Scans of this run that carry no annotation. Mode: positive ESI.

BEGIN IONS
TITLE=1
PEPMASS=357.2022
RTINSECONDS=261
342.061 16
275.114 59
259.208 18
247.119 77
247.081 17
230.155 16
229.151 100
229.107 16
227.176 18
183.152 56
147.078 26
134.032 20
98.058 24
86.097 33
END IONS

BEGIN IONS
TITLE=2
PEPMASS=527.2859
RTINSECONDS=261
360.194 8
300.150 14
300.119 10
299.142 58
286.145 7
272.149 7
271.145 11
244.135 7
231.157 7
229.153 100
219.117 7
200.071 75
197.127 10
134.071 8
END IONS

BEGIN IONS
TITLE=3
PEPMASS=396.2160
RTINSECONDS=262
372.154 18
353.139 28
328.114 13
325.145 36
290.997 15
258.020 13
251.144 14
244.128 14
235.078 21
229.152 100
205.151 14
195.095 16
166.114 16
132.096 19
END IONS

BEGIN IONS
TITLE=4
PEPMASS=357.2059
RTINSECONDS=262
338.117 93
311.112 88
310.118 94
309.137 54
292.111 51
282.131 49
277.106 42
268.039 51
266.120 45
252.115 100
247.111 41
229.151 52
188.072 46
136.934 42
END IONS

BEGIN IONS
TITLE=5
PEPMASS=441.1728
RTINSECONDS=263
441.173 74
439.286 27
439.261 25
294.128 97
279.072 16
267.132 15
267.099 15
266.126 100
248.113 15
213.058 14
185.068 25
168.065 14
167.054 15
116.069 23
END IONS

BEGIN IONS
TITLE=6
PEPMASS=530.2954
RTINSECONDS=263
376.216 13
342.199 13
301.123 11
273.135 18
229.156 100
224.172 10
212.135 10
200.064 12
169.133 12
155.086 16
154.087 15
117.063 12
116.074 21
112.093 14
END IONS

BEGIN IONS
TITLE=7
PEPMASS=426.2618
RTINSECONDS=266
426.259 56
424.238 23
337.199 22
330.246 23
310.174 29
309.182 43
267.152 26
247.111 29
230.111 22
215.141 100
215.112 23
183.152 31
169.061 21
120.080 21
END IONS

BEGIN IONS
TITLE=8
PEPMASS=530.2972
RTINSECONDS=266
530.297 69
462.175 14
428.193 15
390.134 18
370.211 15
349.163 16
303.155 14
271.151 13
258.151 15
231.151 15
229.154 100
206.105 13
184.078 13
116.072 14
END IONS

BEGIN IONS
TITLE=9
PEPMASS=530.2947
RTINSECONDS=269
528.211 17
527.835 16
512.133 17
376.229 29
296.176 18
282.070 22
253.063 15
229.154 100
221.176 14
217.109 16
211.141 23
188.104 18
165.049 16
147.073 15
END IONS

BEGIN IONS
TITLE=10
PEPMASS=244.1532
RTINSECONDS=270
244.151 73
226.133 23
216.195 5
199.147 19
198.151 100
183.171 15
183.144 22
166.168 18
132.095 48
121.067 20
109.097 27
86.092 19
86.071 12
85.064 20
END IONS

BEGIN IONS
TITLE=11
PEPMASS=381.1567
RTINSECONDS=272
381.155 100
344.152 8
280.138 9
273.134 7
253.087 6
245.111 12
240.131 7
231.125 17
229.152 9
218.141 9
181.075 6
175.068 6
116.071 16
105.035 31
END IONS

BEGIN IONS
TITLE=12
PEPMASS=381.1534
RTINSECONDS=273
381.153 100
345.187 12
301.134 13
301.054 14
274.137 15
273.136 36
245.120 13
231.122 21
229.161 32
214.095 13
206.059 11
188.113 17
105.033 20
76.035 14
END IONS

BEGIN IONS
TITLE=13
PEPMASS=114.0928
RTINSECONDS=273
114.295 3
114.167 5
114.093 100
114.062 11
113.062 15
END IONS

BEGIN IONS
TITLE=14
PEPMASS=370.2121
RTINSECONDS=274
302.132 31
301.130 46
274.144 18
273.134 100
255.119 14
230.155 22
229.152 77
227.182 13
206.052 51
188.044 12
183.154 17
155.030 12
132.104 13
86.097 13
END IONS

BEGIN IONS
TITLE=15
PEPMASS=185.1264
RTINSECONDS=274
185.126 100
179.956 12
101.038 23
86.095 17
END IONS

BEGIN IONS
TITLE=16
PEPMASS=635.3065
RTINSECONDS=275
635.314 50
521.251 19
520.245 71
493.264 9
492.248 12
376.184 20
358.185 23
357.183 100
231.158 12
230.119 8
229.153 15
215.139 9
136.075 9
116.070 20
END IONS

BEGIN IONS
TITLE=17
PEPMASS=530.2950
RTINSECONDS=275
530.297 39
528.320 25
527.324 34
428.652 27
393.194 23
372.125 24
307.076 25
299.115 22
274.124 21
255.109 21
229.158 100
215.132 41
175.109 21
155.081 30
END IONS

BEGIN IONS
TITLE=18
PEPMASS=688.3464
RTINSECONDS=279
688.338 16
574.278 19
573.276 44
460.192 22
364.141 33
363.143 60
336.155 56
335.147 100
326.202 84
268.069 35
240.080 34
229.156 30
211.145 77
183.150 46
END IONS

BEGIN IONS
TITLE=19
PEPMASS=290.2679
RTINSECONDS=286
290.267 100
273.192 10
252.149 12
251.154 12
244.092 10
242.145 8
223.122 10
217.071 9
185.161 12
174.036 11
120.067 10
116.074 27
97.102 11
86.093 16
END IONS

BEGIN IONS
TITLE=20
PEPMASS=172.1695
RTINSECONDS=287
172.172 100
144.999 12
129.953 15
98.096 16
END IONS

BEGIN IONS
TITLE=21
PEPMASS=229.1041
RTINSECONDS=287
212.176 35
212.084 37
211.174 37
211.098 37
187.083 100
181.096 44
181.067 37
END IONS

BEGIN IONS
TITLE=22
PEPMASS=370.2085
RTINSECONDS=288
301.125 20
274.135 8
273.135 32
259.120 4
231.125 6
230.162 12
229.154 100
211.141 12
194.123 4
188.047 5
183.139 4
END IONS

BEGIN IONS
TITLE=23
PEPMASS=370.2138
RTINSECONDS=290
331.134 14
305.145 18
302.125 14
301.130 27
273.131 100
268.183 16
230.158 18
229.155 60
229.123 14
211.148 36
201.127 17
196.096 14
133.064 14
116.983 13
END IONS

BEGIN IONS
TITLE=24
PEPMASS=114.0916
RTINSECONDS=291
92.946 100
END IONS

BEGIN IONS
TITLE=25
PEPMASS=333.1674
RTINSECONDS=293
331.348 45
281.894 45
279.196 82
277.118 93
226.012 100
225.097 45
212.098 73
201.125 57
196.112 87
187.145 37
186.110 90
184.077 57
183.116 63
END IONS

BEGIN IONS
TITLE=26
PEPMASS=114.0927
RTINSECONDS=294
114.093 100
114.070 14
114.057 9
113.955 16
END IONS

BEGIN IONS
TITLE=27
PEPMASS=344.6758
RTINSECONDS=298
336.156 23
335.152 80
301.105 11
269.086 11
268.069 20
251.057 11
250.067 23
229.156 11
211.143 11
183.143 11
117.069 16
116.069 100
103.050 12
86.086 10
END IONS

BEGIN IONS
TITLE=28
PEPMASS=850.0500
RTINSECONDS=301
850.045 26
809.014 24
808.972 11
808.008 100
747.049 13
695.995 11
692.215 10
675.979 22
675.873 10
655.969 16
387.163 11
319.934 11
254.974 11
238.153 10
END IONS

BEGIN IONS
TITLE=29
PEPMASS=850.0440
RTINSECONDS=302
850.054 37
809.005 22
808.002 100
708.282 11
676.963 9
675.978 13
655.999 12
563.964 9
431.936 11
328.110 11
319.937 10
256.975 10
250.106 11
236.961 12
END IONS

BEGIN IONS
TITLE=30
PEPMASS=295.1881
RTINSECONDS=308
295.184 100
250.180 19
250.115 23
240.121 18
239.131 36
237.112 19
221.116 32
221.061 23
211.140 28
203.102 37
197.125 38
195.171 22
139.109 29
133.102 21
END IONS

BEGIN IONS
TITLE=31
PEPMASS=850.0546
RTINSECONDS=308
850.047 41
809.000 38
808.008 100
807.918 26
695.990 9
675.951 12
655.976 20
543.965 9
451.944 16
245.939 11
244.925 10
229.163 9
228.906 9
221.934 9
END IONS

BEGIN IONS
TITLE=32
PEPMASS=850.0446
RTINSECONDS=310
850.052 44
809.017 31
808.005 100
655.972 14
543.980 20
512.198 11
330.966 12
319.926 19
303.959 11
272.128 13
251.128 10
228.918 11
227.929 11
174.009 11
END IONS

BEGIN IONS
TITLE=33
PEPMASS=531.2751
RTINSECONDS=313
528.309 14
416.209 30
415.219 46
301.089 12
255.094 16
252.152 12
237.162 13
233.067 14
229.156 23
201.133 15
135.084 14
119.082 100
118.084 23
116.074 15
END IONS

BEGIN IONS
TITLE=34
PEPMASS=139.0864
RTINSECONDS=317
139.088 100
121.056 7
120.042 4
91.056 8
END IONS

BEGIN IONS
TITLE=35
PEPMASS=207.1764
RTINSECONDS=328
207.177 100
189.160 18
173.135 5
121.077 15
END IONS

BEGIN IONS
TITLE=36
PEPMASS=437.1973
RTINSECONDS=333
369.085 57
245.054 81
229.098 81
116.071 100
END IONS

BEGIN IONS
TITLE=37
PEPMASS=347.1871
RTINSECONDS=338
347.184 100
345.244 4
341.053 2
339.103 3
332.059 2
330.390 2
328.115 6
291.121 11
289.177 5
286.109 6
268.105 7
254.074 2
END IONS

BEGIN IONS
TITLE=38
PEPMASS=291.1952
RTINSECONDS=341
291.197 100
250.191 16
250.146 6
249.181 61
233.145 15
233.123 6
231.182 8
217.152 7
204.123 7
203.106 11
201.127 10
184.805 6
175.070 8
161.095 8
END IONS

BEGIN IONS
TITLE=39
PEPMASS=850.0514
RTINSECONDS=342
850.044 35
809.984 8
809.005 20
807.998 100
773.658 10
676.975 11
675.987 12
451.962 8
431.939 9
359.121 8
328.962 9
274.062 11
266.008 10
209.071 8
END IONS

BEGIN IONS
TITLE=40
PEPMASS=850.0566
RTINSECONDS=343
850.058 45
808.990 21
808.008 100
725.749 12
675.968 14
672.304 11
543.957 16
347.995 11
343.121 13
258.966 11
246.083 11
237.043 15
235.107 11
85.016 12
END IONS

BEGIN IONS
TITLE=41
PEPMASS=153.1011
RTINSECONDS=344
153.102 100
153.078 4
END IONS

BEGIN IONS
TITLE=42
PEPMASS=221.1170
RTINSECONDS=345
221.120 100
203.185 7
193.120 12
188.081 6
178.084 4
165.051 23
155.135 7
137.064 8
127.039 3
95.051 6
END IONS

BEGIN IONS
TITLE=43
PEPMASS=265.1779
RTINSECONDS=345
265.174 100
249.151 21
END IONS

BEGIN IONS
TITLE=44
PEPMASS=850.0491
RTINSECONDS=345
850.060 33
809.001 28
808.922 15
808.006 100
807.922 26
716.952 12
675.957 22
602.659 14
563.958 17
469.956 11
359.945 11
317.203 13
227.925 16
226.894 10
END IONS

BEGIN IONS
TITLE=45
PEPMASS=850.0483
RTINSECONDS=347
808.987 12
808.003 100
807.929 20
682.407 7
675.997 7
675.950 7
563.910 7
359.950 7
348.973 7
315.053 8
261.121 7
236.966 7
234.966 9
227.924 8
END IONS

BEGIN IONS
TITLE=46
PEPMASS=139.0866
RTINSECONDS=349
139.084 100
121.078 12
92.101 3
END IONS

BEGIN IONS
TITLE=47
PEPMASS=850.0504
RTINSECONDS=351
809.012 18
808.919 12
808.001 100
772.404 14
675.970 15
655.981 10
635.951 14
543.989 11
482.196 12
412.202 13
345.198 10
242.093 14
175.987 10
104.054 11
END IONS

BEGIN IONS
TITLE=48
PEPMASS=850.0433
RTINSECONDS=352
850.038 42
834.912 9
808.996 8
807.995 100
807.675 8
635.965 10
453.953 8
412.252 8
380.241 9
299.925 9
248.912 11
231.107 9
209.956 10
178.044 8
END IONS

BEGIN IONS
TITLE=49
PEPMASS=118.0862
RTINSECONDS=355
118.250 4
118.088 100
118.009 10
END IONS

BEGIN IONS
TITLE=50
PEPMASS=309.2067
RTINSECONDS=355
309.210 89
277.168 28
265.186 23
260.151 26
253.131 46
235.128 29
221.119 100
199.130 20
175.110 37
165.068 23
161.093 43
121.091 24
115.041 48
84.995 26
END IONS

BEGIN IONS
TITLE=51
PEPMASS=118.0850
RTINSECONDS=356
118.087 100
118.054 21
END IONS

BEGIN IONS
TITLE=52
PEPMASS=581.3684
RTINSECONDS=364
581.366 100
579.353 7
561.381 7
537.350 7
504.334 9
481.200 7
389.043 5
337.009 6
331.171 6
315.193 8
311.219 6
283.171 7
245.132 8
133.085 6
END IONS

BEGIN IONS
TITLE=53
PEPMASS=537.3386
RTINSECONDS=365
537.334 100
516.255 14
370.029 13
315.169 17
313.163 13
297.126 12
283.140 15
259.127 10
241.167 14
235.045 10
217.133 12
156.064 14
126.054 11
112.041 16
END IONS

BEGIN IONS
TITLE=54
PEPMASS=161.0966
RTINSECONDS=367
161.098 100
146.068 4
133.103 12
114.091 14
END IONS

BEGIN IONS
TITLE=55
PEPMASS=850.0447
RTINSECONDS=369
850.043 44
809.009 33
807.997 100
678.946 9
635.964 9
563.909 9
537.296 9
481.761 9
431.943 13
389.111 15
263.066 9
253.145 9
248.901 9
219.083 9
END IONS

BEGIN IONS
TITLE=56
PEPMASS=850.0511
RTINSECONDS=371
850.051 37
809.955 9
809.019 23
807.999 100
807.857 9
608.287 7
563.929 7
361.127 11
330.193 8
328.974 12
287.990 10
267.010 8
245.948 11
225.930 10
END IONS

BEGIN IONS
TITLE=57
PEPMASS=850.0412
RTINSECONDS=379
850.031 49
809.028 19
808.011 100
807.894 11
807.776 10
789.990 15
675.991 13
563.972 14
299.937 11
261.155 10
254.966 8
233.172 11
187.073 8
163.045 9
END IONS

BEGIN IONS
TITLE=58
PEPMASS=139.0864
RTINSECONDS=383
121.065 93
109.076 100
END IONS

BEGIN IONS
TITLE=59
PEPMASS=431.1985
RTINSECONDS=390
431.195 28
343.229 22
303.213 22
300.152 25
297.171 23
267.198 21
254.160 24
247.138 24
245.134 41
217.140 50
187.141 24
172.115 52
129.106 35
86.096 100
END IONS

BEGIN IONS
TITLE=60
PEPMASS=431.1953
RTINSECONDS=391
431.192 46
341.209 23
300.132 42
245.123 23
217.129 72
200.133 22
197.157 25
187.151 35
141.110 31
129.106 38
120.083 35
87.094 47
86.096 100
84.077 21
END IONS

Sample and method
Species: Staphylococcus lugdunensis
Instrument: maXis
Study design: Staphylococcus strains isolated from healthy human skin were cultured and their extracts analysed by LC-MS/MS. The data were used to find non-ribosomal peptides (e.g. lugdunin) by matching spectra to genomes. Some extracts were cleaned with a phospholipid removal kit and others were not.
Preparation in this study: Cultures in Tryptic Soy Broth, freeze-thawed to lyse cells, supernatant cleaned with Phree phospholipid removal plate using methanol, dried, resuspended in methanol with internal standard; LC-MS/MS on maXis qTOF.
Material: bacterial culture supernatant extract
Extract: methanol
Medium: Tryptic Soy Broth
Setting: healthy human skin isolate
Title: Staphylococcus healthy skin isolates
